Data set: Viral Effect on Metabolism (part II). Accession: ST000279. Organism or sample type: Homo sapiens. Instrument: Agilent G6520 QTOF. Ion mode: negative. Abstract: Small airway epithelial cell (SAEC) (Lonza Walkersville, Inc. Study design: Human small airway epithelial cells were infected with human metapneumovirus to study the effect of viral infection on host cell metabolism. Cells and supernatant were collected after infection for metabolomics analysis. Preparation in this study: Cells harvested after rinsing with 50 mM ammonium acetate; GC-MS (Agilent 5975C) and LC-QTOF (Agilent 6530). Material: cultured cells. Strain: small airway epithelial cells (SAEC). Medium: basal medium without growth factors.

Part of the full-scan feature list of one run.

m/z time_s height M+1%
747.414 635 1.2e3 -
562.252 635 1.2e3 -
463.065 635 1.1e3 -
479.175 635 1.1e3 -
275.049 636 3.5e3 -
863.491 636 3.4e3 57
359.030 636 2.5e3 -
687.095 636 2.1e3 -
691.383 636 1.9e3 -
663.379 636 1.8e3 -
674.358 636 1.7e3 -
672.372 636 1.7e3 -
676.357 636 1.5e3 -
646.353 636 1.3e3 -
487.027 637 3.0e3 -
731.410 637 2.5e3 -
717.399 637 2.4e3 -
793.056 637 2.3e3 -
719.399 637 2.1e3 45
705.388 637 2.0e3 -
865.468 637 2.0e3 -
436.125 637 1.2e3 -
662.350 637 1.1e3 -
683.068 637 1.1e3 -
839.457 637 1.1e3 -
688.372 638 2.6e3 -
518.185 638 2.4e3 -
690.389 638 2.3e3 -
516.062 638 2.0e3 -
633.294 638 1.7e3 -
859.027 638 1.5e3 -
145.060 638 1.4e3 -
702.374 638 1.3e3 -
548.216 638 1.2e3 -
729.398 638 1.2e3 -
463.061 638 1.1e3 -
664.372 638 1.1e3 -
590.253 639 2.8e3 -
313.080 639 1.9e3 -
715.416 639 1.8e3 -
592.981 639 1.6e3 -
703.381 639 1.4e3 -
745.419 639 1.3e3 -
205.056 639 1.2e3 -
733.405 639 1.2e3 -
529.039 640 2.8e3 -
553.005 640 2.1e3 -
718.394 640 1.7e3 -
716.398 640 1.1e3 -
662.360 640 1.1e3 -
432.080 641 3.5e3 -
682.931 641 1.8e3 -
427.013 641 1.3e3 -
526.969 641 1.3e3 -
866.460 641 1.2e3 -
578.026 641 1.2e3 -
547.211 642 3.7e3 -
527.148 642 2.2e3 -
262.947 642 1.8e3 -
421.009 642 1.7e3 -
211.063 642 1.7e3 -
301.059 642 1.6e3 -
538.043 642 1.5e3 -
255.106 642 1.5e3 -
528.962 642 1.3e3 -
230.986 643 2.1e3 -
247.983 643 1.5e3 -
258.053 643 1.3e3 -
407.026 643 1.2e3 -
291.099 643 1.1e3 -
368.975 644 3.5e3 -
232.020 644 3.2e3 -
450.976 644 1.8e3 -
580.343 644 1.6e3 -
329.063 644 1.4e3 -
275.100 644 1.1e3 -
394.974 644 1.1e3 -
263.012 645 2.9e3 -
387.026 645 2.2e3 -
660.949 645 1.9e3 -
480.970 645 1.3e3 -
156.954 646 3.1e3 -
434.947 646 2.2e3 -
392.936 646 2.0e3 -
416.893 646 1.3e3 -
371.075 646 1.3e3 -
195.084 647 1.6e3 -
456.835 647 1.4e3 -
467.909 647 1.2e3 -
279.060 647 1.1e3 -
280.979 648 2.8e3 -
376.907 648 2.2e3 -
174.058 648 1.5e3 -
434.856 648 1.5e3 -
401.936 648 1.2e3 -
492.987 648 1.2e3 -
824.724 648 1.1e3 -
113.022 648 1.1e3 -
190.010 649 2.5e3 -
440.860 649 2.2e3 -
